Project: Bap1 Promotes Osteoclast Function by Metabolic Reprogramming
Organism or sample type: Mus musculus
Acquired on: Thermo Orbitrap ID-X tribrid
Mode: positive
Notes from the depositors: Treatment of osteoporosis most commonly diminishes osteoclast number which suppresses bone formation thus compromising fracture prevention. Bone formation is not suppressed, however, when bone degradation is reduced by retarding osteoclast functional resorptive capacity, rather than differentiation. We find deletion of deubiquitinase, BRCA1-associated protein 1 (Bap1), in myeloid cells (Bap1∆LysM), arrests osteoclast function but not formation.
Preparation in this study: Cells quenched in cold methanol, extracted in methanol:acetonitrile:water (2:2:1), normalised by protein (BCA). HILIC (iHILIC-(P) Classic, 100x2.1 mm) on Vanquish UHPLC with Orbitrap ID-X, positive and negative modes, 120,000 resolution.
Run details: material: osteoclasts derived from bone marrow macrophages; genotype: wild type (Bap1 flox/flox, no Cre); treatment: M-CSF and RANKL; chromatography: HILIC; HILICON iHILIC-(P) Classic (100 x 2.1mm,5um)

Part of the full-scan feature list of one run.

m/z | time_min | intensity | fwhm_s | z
489.262 | 8.97 | 2.1e4 | 11 | 2
603.024 | 8.97 | 1.9e4 | 10 | -
727.584 | 8.97 | 1.8e4 | 27 | -
757.005 | 8.97 | 1.4e4 | 11 | -
727.985 | 8.97 | 1.2e4 | 17 | -
529.091 | 8.97 | 8.8e3 | 10 | -
529.291 | 8.97 | 8.7e3 | 11 | -
285.198 | 8.97 | 8.3e3 | 13 | -
778.987 | 8.97 | 6.4e3 | 8 | -
237.149 | 8.97 | 6.3e3 | 23 | -
354.940 | 8.97 | 6.1e3 | 71 | -
183.102 | 8.97 | 4.2e3 | 36 | -
291.272 | 8.97 | 4.1e3 | 11 | -
115.088 | 8.97 | 3.6e3 | 10 | -
147.092 | 8.97 | 3.4e3 | 25 | -
581.042 | 9.00 | 2.2e4 | 10 | -
316.198 | 9.00 | 1.8e4 | 21 | -
192.088 | 9.00 | 7.3e3 | 107 | -
275.278 | 9.00 | 5.3e3 | 25 | -
200.128 | 9.00 | 5.3e3 | 46 | -
98.096 | 9.00 | 4.6e3 | 21 | -
212.164 | 9.00 | 3.8e3 | 25 | -
102.128 | 9.03 | 8.7e4 | 13 | -
175.144 | 9.03 | 2.7e4 | 13 | -
344.721 | 9.03 | 1.4e4 | 15 | 2
307.685 | 9.03 | 1.3e4 | 11 | -
312.179 | 9.03 | 9.3e3 | 15 | -
482.863 | 9.03 | 4.4e3 | 19 | -
150.066 | 9.03 | 4.1e3 | 11 | -
126.103 | 9.03 | 3.9e3 | 94 | -
85.040 | 9.03 | 3.8e3 | 21 | -
151.061 | 9.06 | 6.6e3 | 122 | -
116.037 | 9.06 | 4.6e3 | 27 | -
117.102 | 9.09 | 3.1e4 | 15 | -
321.913 | 9.09 | 1.4e4 | 27 | -
459.617 | 9.09 | 1.2e4 | 8 | -
152.107 | 9.09 | 8.4e3 | 49 | -
300.278 | 9.09 | 8.0e3 | 59 | -
674.723 | 9.09 | 5.5e3 | 32 | -
300.197 | 9.09 | 5.4e3 | 15 | -
311.185 | 9.09 | 4.3e3 | 15 | -
410.041 | 9.09 | 3.8e3 | 8 | -
274.274 | 9.12 | 3.2e4 | 21 | -
318.300 | 9.12 | 2.5e4 | 17 | -
415.211 | 9.12 | 1.9e4 | 17 | -
432.238 | 9.12 | 1.6e4 | 15 | 1
444.270 | 9.12 | 1.1e4 | 17 | -
362.327 | 9.12 | 1.0e4 | 11 | -
259.176 | 9.12 | 6.2e3 | 29 | -
613.898 | 9.12 | 5.8e3 | 11 | -
635.879 | 9.12 | 5.6e3 | 15 | -
136.112 | 9.12 | 5.1e3 | 144 | -
427.254 | 9.12 | 4.4e3 | 17 | -
214.927 | 9.12 | 4.4e3 | 46 | -
382.244 | 9.12 | 4.4e3 | 17 | -
616.773 | 9.12 | 4.1e3 | 11 | -
167.007 | 9.12 | 4.0e3 | 10 | -
135.055 | 9.12 | 3.1e3 | 17 | -
130.109 | 9.16 | 6.7e4 | 42 | -
413.988 | 9.16 | 1.6e4 | 13 | -
238.024 | 9.16 | 1.2e4 | 13 | -
368.228 | 9.16 | 1.1e4 | 13 | -
473.264 | 9.16 | 1.1e4 | 17 | -
614.773 | 9.16 | 1.1e4 | 19 | -
286.692 | 9.16 | 1.0e4 | 19 | -
301.152 | 9.16 | 1.0e4 | 10 | -
100.112 | 9.16 | 9.3e3 | 31 | -
589.952 | 9.16 | 6.8e3 | 13 | -
279.980 | 9.16 | 6.3e3 | 13 | -
267.992 | 9.16 | 5.8e3 | 13 | -
447.379 | 9.16 | 5.6e3 | 19 | -
611.934 | 9.16 | 4.9e3 | 11 | -
324.202 | 9.16 | 4.9e3 | 27 | -
220.118 | 9.16 | 3.3e3 | 17 | -
323.206 | 9.19 | 3.2e4 | 21 | 2
180.138 | 9.19 | 7.8e3 | 147 | -
169.086 | 9.19 | 5.5e3 | 65 | -
89.115 | 9.19 | 4.5e3 | 34 | -
102.128 | 9.22 | 8.0e4 | 34 | -
198.953 | 9.22 | 7.0e4 | 68 | -
341.003 | 9.22 | 1.2e4 | 11 | -
85.076 | 9.22 | 1.1e4 | 132 | -
165.008 | 9.22 | 7.2e3 | 15 | -
147.984 | 9.22 | 7.1e3 | 72 | -
412.873 | 9.22 | 6.2e3 | 99 | -
101.107 | 9.22 | 6.0e3 | 92 | -
270.148 | 9.22 | 4.8e3 | 17 | -
336.202 | 9.22 | 4.3e3 | 36 | -
283.175 | 9.22 | 3.3e3 | 15 | -
142.086 | 9.22 | 3.2e3 | 19 | -
114.066 | 9.25 | 7.4e4 | 42 | -
374.917 | 9.25 | 6.4e4 | 201 | -
314.692 | 9.25 | 2.7e4 | 10 | 2
189.135 | 9.25 | 9.1e3 | 21 | -
164.128 | 9.25 | 8.6e3 | 23 | -
340.719 | 9.25 | 7.1e3 | 19 | -
244.191 | 9.25 | 6.7e3 | 97 | -
199.180 | 9.25 | 6.6e3 | 61 | -
137.096 | 9.25 | 6.6e3 | 122 | -
349.209 | 9.25 | 6.0e3 | 17 | -
243.176 | 9.25 | 3.8e3 | 13 | -
204.147 | 9.25 | 3.8e3 | 13 | -
362.217 | 9.25 | 3.1e3 | 15 | -
349.713 | 9.28 | 1.1e4 | 13 | 2
827.922 | 9.28 | 5.9e3 | 27 | -
179.107 | 9.28 | 5.2e3 | 90 | -
125.096 | 9.28 | 4.3e3 | 50 | -
770.809 | 9.28 | 4.2e3 | 63 | -
259.975 | 9.28 | 4.0e3 | 50 | -
128.107 | 9.28 | 3.8e3 | 31 | -
109.065 | 9.28 | 3.6e3 | 21 | -
180.102 | 9.28 | 3.3e3 | 44 | -
151.626 | 9.32 | 3.2e4 | 11 | -
102.091 | 9.32 | 1.6e4 | 19 | -
387.217 | 9.32 | 1.1e4 | 15 | 2
314.195 | 9.32 | 9.0e3 | 10 | -
143.118 | 9.32 | 5.4e3 | 71 | -
138.103 | 9.32 | 5.1e3 | 113 | -
357.195 | 9.32 | 4.8e3 | 11 | -
344.228 | 9.32 | 4.1e3 | 140 | -
106.086 | 9.32 | 4.1e3 | 48 | -
227.482 | 9.32 | 3.4e3 | 19 | -
300.780 | 9.32 | 3.2e3 | 27 | -
130.109 | 9.35 | 9.1e4 | 13 | 1
76.076 | 9.35 | 7.0e4 | 8 | -
254.161 | 9.35 | 2.8e4 | 15 | 1
257.671 | 9.35 | 1.6e4 | 21 | -
162.128 | 9.35 | 6.2e3 | 130 | -
309.190 | 9.35 | 4.5e3 | 17 | -
134.081 | 9.35 | 4.4e3 | 52 | -
161.082 | 9.35 | 4.1e3 | 61 | -
219.994 | 9.35 | 4.0e3 | 19 | -
127.062 | 9.35 | 3.0e3 | 40 | -
137.107 | 9.35 | 3.0e3 | 17 | -
328.696 | 9.38 | 4.3e4 | 13 | 2
293.177 | 9.38 | 1.8e4 | 19 | 2
266.160 | 9.38 | 1.1e4 | 15 | -
255.945 | 9.38 | 7.6e3 | 109 | -
241.155 | 9.38 | 5.7e3 | 96 | -
828.255 | 9.38 | 4.7e3 | 11 | -
113.082 | 9.38 | 4.0e3 | 71 | -
189.159 | 9.41 | 3.0e4 | 6 | -
214.647 | 9.41 | 2.1e4 | 11 | -
145.097 | 9.41 | 6.7e3 | 67 | -
186.112 | 9.41 | 6.3e3 | 140 | -
262.238 | 9.41 | 5.1e3 | 130 | -
265.669 | 9.41 | 3.9e3 | 31 | -
252.168 | 9.41 | 3.0e3 | 21 | -
73.076 | 9.44 | 1.7e4 | 78 | -
594.845 | 9.44 | 1.0e4 | 77 | -
273.174 | 9.44 | 6.5e3 | 25 | -
149.071 | 9.44 | 6.0e3 | 113 | -
490.764 | 9.44 | 5.4e3 | 13 | -
195.138 | 9.44 | 5.3e3 | 59 | -
157.097 | 9.44 | 4.6e3 | 71 | -
99.044 | 9.44 | 4.1e3 | 46 | -
186.124 | 9.44 | 3.9e3 | 15 | -
514.335 | 9.44 | 3.8e3 | 21 | -
124.087 | 9.47 | 6.3e4 | 10 | -
136.062 | 9.47 | 5.9e4 | 29 | 1
369.250 | 9.47 | 5.2e4 | 13 | 1
604.385 | 9.47 | 2.5e4 | 8 | 1
114.103 | 9.47 | 1.2e4 | 73 | -
202.925 | 9.47 | 6.5e3 | 63 | -
292.697 | 9.47 | 6.0e3 | 17 | -
181.122 | 9.47 | 4.9e3 | 102 | -
171.121 | 9.47 | 4.1e3 | 13 | -
147.055 | 9.47 | 4.0e3 | 11 | -
212.165 | 9.47 | 3.7e3 | 17 | -
229.199 | 9.47 | 3.1e3 | 33 | -
189.160 | 9.51 | 1.6e5 | 10 | 1
185.129 | 9.51 | 1.4e4 | 13 | -
130.086 | 9.51 | 1.1e4 | 34 | -
710.221 | 9.51 | 7.0e3 | 25 | -
173.128 | 9.51 | 6.9e3 | 25 | -
215.148 | 9.51 | 4.4e3 | 10 | -
181.097 | 9.51 | 3.9e3 | 94 | -
357.250 | 9.54 | 1.4e5 | 13 | 1
179.128 | 9.54 | 3.5e4 | 11 | 2
772.773 | 9.54 | 6.1e3 | 38 | -
418.869 | 9.54 | 6.1e3 | 50 | -
115.050 | 9.54 | 4.7e3 | 52 | -
302.976 | 9.54 | 4.2e3 | 8 | -
658.826 | 9.54 | 4.0e3 | 29 | -
199.152 | 9.54 | 3.9e3 | 42 | -
163.087 | 9.54 | 3.8e3 | 48 | -
124.040 | 9.54 | 3.6e3 | 46 | -
250.171 | 9.54 | 3.6e3 | 17 | -
279.960 | 9.54 | 3.5e3 | 21 | -
130.109 | 9.57 | 8.9e4 | 17 | -
124.087 | 9.57 | 6.3e4 | 29 | -
103.956 | 9.57 | 9.2e3 | 59 | -
616.828 | 9.57 | 4.2e3 | 33 | -
172.097 | 9.57 | 3.7e3 | 17 | -
155.107 | 9.57 | 3.6e3 | 36 | -
254.175 | 9.57 | 3.2e3 | 33 | -
273.672 | 9.60 | 9.8e3 | 19 | -
444.238 | 9.60 | 6.8e3 | 10 | -
302.835 | 9.60 | 6.4e3 | 10 | -
115.123 | 9.60 | 5.5e3 | 99 | -
